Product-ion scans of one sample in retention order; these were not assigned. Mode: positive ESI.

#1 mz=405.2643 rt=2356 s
101.0611	17
122.0646	16
148.8543	14
149.0485	17
149.1092	15
155.0679	17
163.0328	13
174.0705	19
174.1227	18
183.9850	20
184.0728	33
191.1047	18
197.1066	28
201.0410	14
209.1298	21
223.0628	12
259.1527	14
261.1835	17
264.2658	17
265.2704	18
273.2120	14
297.2956	14
319.0196	14
321.2794	13
345.2422	31
346.2343	20
351.1777	15
363.2629	13
368.1029	29
378.3290	16
399.0510	12
402.3142	14
403.2057	14
403.2917	18
403.3070	13
405.2588	100

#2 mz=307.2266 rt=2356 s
129.0712	42
152.1581	25
158.9798	48
170.8263	35
175.0872	37
186.1360	35
216.1103	10
218.8028	33
226.7470	29
229.1488	26
235.8387	25
247.2036	33
258.1899	46
267.8015	8
275.0462	20
290.2527	19
294.1864	15
304.3049	33
305.1612	70
305.2124	26
305.2467	100
305.2968	28

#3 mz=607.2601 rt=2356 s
129.9857	21
135.1217	25
144.1408	21
172.1129	20
197.9872	22
256.0308	25
307.8925	21
317.2133	19
324.2094	21
340.0410	25
349.1939	23
354.1995	19
356.0548	25
363.2591	19
397.2056	19
460.2760	25
473.2485	35
474.2198	20
475.2158	24
476.2150	21
516.0721	28
519.2350	29
519.2697	22
531.4571	21
539.3033	21
547.2326	85
548.2368	73
548.2968	22
603.8668	20
604.4010	20
604.4367	20
604.7267	22
605.3046	26
605.3452	29
605.4256	45
607.2551	100

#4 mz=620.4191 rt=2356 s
190.0805	41
196.8470	36
217.1114	38
245.0163	39
265.9624	41
271.1055	42
277.0620	38
279.2215	39
282.1137	37
295.1253	54
313.2237	100
317.2057	41
318.2102	41
322.2284	45
325.2416	41
369.3612	44
429.2576	38
450.2903	43
465.2349	38
516.8451	39
532.2781	38
553.2650	43
554.2501	44
554.3024	54
590.3268	42
590.3993	38
600.4406	37
617.3428	62
617.3879	62
617.4730	72
618.3442	45
618.4449	36

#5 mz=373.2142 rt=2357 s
104.1050	11
148.9176	11
151.0025	20
161.1086	16
175.0717	17
221.0033	13
242.8391	12
263.2386	11
268.9846	11
269.7452	9
300.1974	8
301.2114	15
302.2306	10
322.3966	6
331.2707	10
333.2175	15
361.2419	13
367.0908	15
369.8932	5
370.1686	14
370.2452	16
371.1680	37
371.2570	26
373.2101	100

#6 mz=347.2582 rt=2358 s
54.9136	7
74.0572	19
221.1482	18
287.3327	5
287.8926	7
300.1388	19
307.2930	5
308.7800	15
309.2031	16
309.2555	15
344.3683	14
345.2414	27
345.2678	32
347.2589	100

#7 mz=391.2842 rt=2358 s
114.0930	25
119.0837	33
131.9502	27
134.0950	33
136.0738	35
137.0633	33
142.9876	27
149.0228	30
247.0726	23
255.0264	24
258.2158	14
264.2690	29
277.0855	25
279.2318	15
284.0114	13
293.2085	17
298.1436	32
318.9135	20
323.1935	27
346.7900	23
347.1865	30
351.2042	30
388.2784	80
389.1490	28
389.1804	17
389.2679	64
389.3648	11
391.2887	100

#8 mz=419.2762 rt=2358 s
132.9803	19
141.0936	36
144.0957	29
145.0978	31
146.9822	40
174.0153	21
184.0770	39
237.0624	36
242.1546	28
250.0767	11
250.1018	15
252.2769	16
270.0458	29
275.2016	31
275.2313	9
278.2754	29
297.1725	26
317.2179	26
331.1367	30
331.3793	15
336.6573	16
349.2112	75
350.2121	43
351.2154	24
353.7696	29
362.1989	26
365.3095	23
387.2483	29
388.2549	17
403.2222	26
416.8183	12
417.2457	29
417.2996	52
419.2757	100

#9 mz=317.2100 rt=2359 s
123.1176	6
147.1150	5
196.0418	6
196.9591	5
213.0226	3
274.1306	4
291.9670	6
298.7727	4
299.2060	5
300.2528	5
306.0742	3
314.2213	4
315.1882	5
315.2234	2
315.2588	5
315.3188	3
317.2079	100

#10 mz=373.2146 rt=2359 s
121.0627	19
123.0469	16
138.9778	21
141.0843	18
215.0274	25
232.1336	19
242.1517	25
266.0538	10
276.0274	13
279.9005	12
283.0405	9
285.2365	20
290.1483	19
295.1499	16
298.0031	13
298.1336	20
298.7383	10
315.2129	17
316.1812	15
328.2263	12
333.2904	21
334.2534	18
335.1995	17
339.1035	24
353.2053	21
356.2245	40
370.1805	15
370.2953	16
370.3604	16
370.4178	17
371.1618	45
371.1991	15
371.2589	23
371.3102	14
373.2142	100

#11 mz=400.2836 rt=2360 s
59.0127	16
122.0605	15
163.1221	7
167.0575	15
184.0772	18
199.0694	12
199.1311	11
203.1053	11
204.1015	13
211.1919	12
229.0680	11
233.1712	15
264.2402	13
264.2693	13
265.9607	15
272.1551	11
295.0235	9
313.0519	10
316.6729	8
317.2112	9
331.2203	14
332.2274	24
333.1525	17
352.2303	15
357.2313	12
366.7406	13
377.9393	12
380.3171	16
385.3489	11
397.2937	9
397.3214	7
398.1862	12
398.2378	10
398.2753	11
398.3308	12
400.2825	100

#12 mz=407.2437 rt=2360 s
117.0672	5
133.0996	4
146.1081	5
150.0459	4
151.0767	5
174.1386	5
184.0688	8
185.0930	4
202.1253	4
210.1235	4
228.1392	10
230.1549	4
245.0944	4
255.2170	4
264.2685	4
291.1380	5
300.9904	4
302.0265	4
326.1644	4
327.1602	4
335.2610	4
338.1880	4
339.2580	5
343.7189	4
345.2352	8
349.1831	4
353.0852	4
363.2784	4
368.1099	11
368.1524	6
369.1131	8
386.1189	9
404.3092	4
405.2598	33
405.3207	13
407.2405	100

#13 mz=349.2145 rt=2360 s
60.0069	3
77.9830	7
120.0820	11
135.9207	5
199.9906	10
210.1091	7
251.0967	7
252.8458	8
281.1927	7
291.1889	5
293.1812	9
307.2603	11
335.2937	9
340.8340	9
344.7078	8
347.1758	6
347.2543	27
347.3124	8
349.2135	100

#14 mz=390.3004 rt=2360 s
110.0562	13
110.0837	9
111.0940	9
129.9836	9
136.0714	12
137.0150	12
198.9485	11
202.8557	12
203.9109	10
251.2732	7
268.8638	8
279.2217	11
291.1414	12
294.2720	9
299.8425	10
302.1959	10
307.2824	9
318.1750	10
319.2011	16
323.1960	12
334.2239	8
336.2332	12
336.3252	8
338.1295	10
342.1793	9
342.2050	10
347.1716	10
355.1025	10
377.2663	13
386.8296	8
387.2561	12
388.2812	54
390.2992	100

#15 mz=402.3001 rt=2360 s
91.0527	13
101.9971	8
122.0604	9
125.0582	8
130.1650	12
135.9787	9
146.1105	14
182.1016	10
195.1014	10
200.1341	10
204.1382	9
225.1801	10
228.1398	12
258.9065	8
277.1021	8
283.2543	7
301.2200	12
303.1371	7
305.2393	11
311.1892	7
328.2440	7
341.0323	8
344.1320	12
344.3276	11
345.2435	19
348.1914	9
358.2014	10
359.3051	9
361.2531	7
384.3262	8
397.7810	10
399.3342	12
400.2862	53
400.3716	10
402.2994	100

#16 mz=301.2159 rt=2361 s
135.9021	35
159.8916	14
184.8928	31
185.0822	35
201.0496	28
203.1448	36
212.2624	24
213.1617	28
259.1242	40
270.1274	43
275.2610	26
283.2643	20
284.1991	26
285.1353	29
286.1505	31
299.0990	26
299.2469	17
299.2986	27
301.2133	100

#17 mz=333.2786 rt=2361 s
121.1107	14
132.0187	11
165.9332	14
192.9294	8
200.1144	12
252.1410	16
252.7794	11
255.2138	12
275.7562	15
284.7190	10
290.2360	13
291.2534	16
291.9225	12
294.1492	10
295.2008	24
308.8708	11
331.2232	40
331.2636	14
333.2776	100

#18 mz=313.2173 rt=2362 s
83.9888	10
111.1148	12
127.1464	24
161.0932	14
161.1109	24
168.0973	26
200.1367	26
214.1181	17
228.1502	14
255.2008	7
264.0876	19
295.2038	16
296.2068	22
296.3018	23
311.1678	16
311.2559	100

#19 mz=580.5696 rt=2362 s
118.0332	23
120.0862	25
131.0832	28
135.1148	23
149.1286	25
153.0524	25
175.1319	23
200.1873	22
207.9665	24
211.0526	24
226.9441	24
238.9645	22
247.8293	27
255.2357	27
258.1419	23
261.0838	23
293.1740	24
298.3095	100
299.3142	23
300.3279	23
301.2109	24
305.1381	23
309.2727	50
312.2950	22
313.1989	24
375.2211	30
385.2542	25
431.2625	22
466.2305	26
499.2629	23
506.2914	36
543.8672	28
577.4104	29
577.8721	30
578.4758	24
580.5636	63

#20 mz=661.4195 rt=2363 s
126.0967	14
133.0829	14
134.9714	14
143.0325	16
177.1168	16
191.1211	18
219.1382	13
246.1226	17
280.2892	16
291.2088	13
292.2110	15
317.2080	16
325.1755	16
347.2711	13
368.2533	15
377.1846	13
383.3047	14
387.2911	14
392.9634	17
431.2005	14
447.3405	21
450.2183	15
462.2535	14
477.2865	15
524.1951	13
549.3169	13
590.3634	16
591.3755	19
592.2174	13
597.4146	27
601.3763	13
646.4236	13
659.2927	19
659.3945	17
659.4481	21
661.4151	100

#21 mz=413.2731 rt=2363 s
108.0437	22
109.0634	28
141.1430	21
151.0902	17
158.1056	23
184.0793	20
198.0822	17
202.1111	25
210.0309	26
211.1335	20
218.1177	23
219.9161	17
253.2630	21
254.1976	20
256.1643	31
279.2346	22
312.2838	19
313.2129	23
315.8267	19
317.2048	17
323.2180	18
342.1346	20
345.1986	24
349.2051	61
350.2723	20
356.1859	28
371.1557	37
372.1720	22
374.2700	23
376.3194	21
410.2761	24
411.1560	20
411.2716	52
411.3504	26
413.2696	100
413.2768	57

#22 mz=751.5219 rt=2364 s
97.0271	13
131.1037	17
154.1122	14
171.0993	12
177.1115	15
184.7789	13
186.1169	20
225.1409	17
265.1487	13
287.1805	17
299.0985	17
317.2032	12
317.2280	12
322.2104	16
368.2686	13
392.2856	12
400.2794	19
429.3068	16
440.1509	15
448.2791	13
479.2990	12
495.9707	12
517.4102	13
547.4631	12
577.4130	18
595.4163	13
645.5389	13
673.4254	15
685.4478	14
686.3438	12
702.4706	14
747.4221	14
748.9896	15
749.5224	29
749.6021	13
751.5157	100

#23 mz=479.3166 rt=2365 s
132.9869	20
136.8379	22
137.0078	19
171.1018	19
199.0575	21
200.0718	18
224.0588	15
231.1491	17
243.0989	16
255.1307	20
299.2429	15
330.1378	16
334.3032	16
339.2782	22
355.0756	16
369.3035	21
371.2248	15
393.3103	18
409.3349	19
412.2859	17
417.1829	21
419.2003	18
423.8186	19
432.9036	15
438.3292	15
439.2499	23
440.4429	17
450.2266	15
455.3900	22
464.2997	21
476.3107	24
476.3503	27
476.4030	24
477.3178	54
477.3975	29
479.3117	100

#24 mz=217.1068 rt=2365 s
93.0696	15
164.1087	22
172.1101	15
174.0850	20
175.0923	15
189.1519	16
217.1039	100

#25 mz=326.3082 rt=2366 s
59.9853	8
98.0507	10
121.0997	11
151.1417	5
159.0952	6
185.1362	7
191.1048	8
199.1336	7
202.1169	10
204.1409	7
218.1594	10
265.2526	7
293.0823	9
293.2798	8
303.7814	5
305.0742	7
308.2951	6
309.1329	7
309.2777	8
310.2775	5
324.2146	16
326.3040	100

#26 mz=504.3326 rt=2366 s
137.0055	15
179.0865	19
191.1378	14
206.0579	15
216.1434	15
223.1134	16
238.1199	16
251.1628	13
270.9059	17
273.1826	13
275.1783	14
284.0849	13
293.0517	15
317.2248	15
324.1344	14
335.1880	19
337.1207	15
353.4327	13
356.2764	17
395.2144	13
411.2613	16
417.3988	15
439.1380	23
459.2101	14
464.2232	15
466.3211	15
475.3192	13
487.2440	16
488.2192	17
489.3097	16
491.2915	13
497.7135	18
501.3696	32
502.3099	27
502.3601	34
504.3297	100

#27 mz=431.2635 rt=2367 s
50.9607	9
119.0880	10
121.0626	10
122.0999	11
150.0751	14
162.0896	10
163.0736	10
164.1141	10
173.0930	13
174.0940	14
178.1005	10
190.1336	12
218.1547	61
220.0994	13
264.1558	12
274.2620	13
282.1862	11
283.1909	10
321.2441	10
330.3084	10
335.2537	11
361.2683	13
363.1231	11
363.2204	9
365.1840	11
365.2600	12
367.2546	9
373.1671	9
398.7058	11
413.2646	10
419.2698	35
428.2930	10
429.2984	28
429.3105	19
429.3243	20
431.2593	100

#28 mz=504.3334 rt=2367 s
110.9326	15
119.0837	18
142.0916	12
153.1067	13
191.1022	12
194.0832	12
198.9485	12
211.0963	14
212.1031	12
217.1058	15
239.2324	11
240.1561	12
299.2195	10
303.0540	12
303.1856	14
317.1966	10
327.1746	13
337.1307	17
360.2181	11
364.6787	10
371.1641	14
372.1688	10
394.2979	12
399.3212	15
463.3084	16
463.3582	13
466.3385	15
483.2530	16
486.3535	11
488.2678	16
492.3107	13
501.3412	32
501.4213	10
502.2411	13
502.3972	12
504.3298	100

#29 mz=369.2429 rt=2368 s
52.9737	12
90.0005	16
104.0766	11
149.1093	11
173.1191	17
175.1480	12
183.0664	9
185.1092	12
191.1792	9
201.0242	9
214.0803	12
221.1493	18
239.1524	18
252.1537	10
278.2190	11
287.1237	11
301.2148	13
310.0570	15
311.7895	9
322.3145	12
324.3566	15
326.2435	14
331.7233	10
344.2280	10
356.2166	9
364.4242	13
366.9268	13
367.2392	55
367.2863	36
369.2382	100

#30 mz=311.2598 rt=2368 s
115.0723	26
139.1231	19
149.1409	30
151.0782	31
161.0935	28
177.1579	26
195.1709	26
202.1227	21
204.9318	19
208.1848	38
209.1847	31
239.2354	22
273.2024	29
275.2742	18
293.2762	28
294.1833	24
309.1284	46
309.1730	32
309.2047	20
309.2393	45
311.2555	100

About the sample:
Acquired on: maXis
Run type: medium control
Material: plant feed
Dose: 8 mg per 100 uL
Dataset: Autism MIA mouse model 20140808
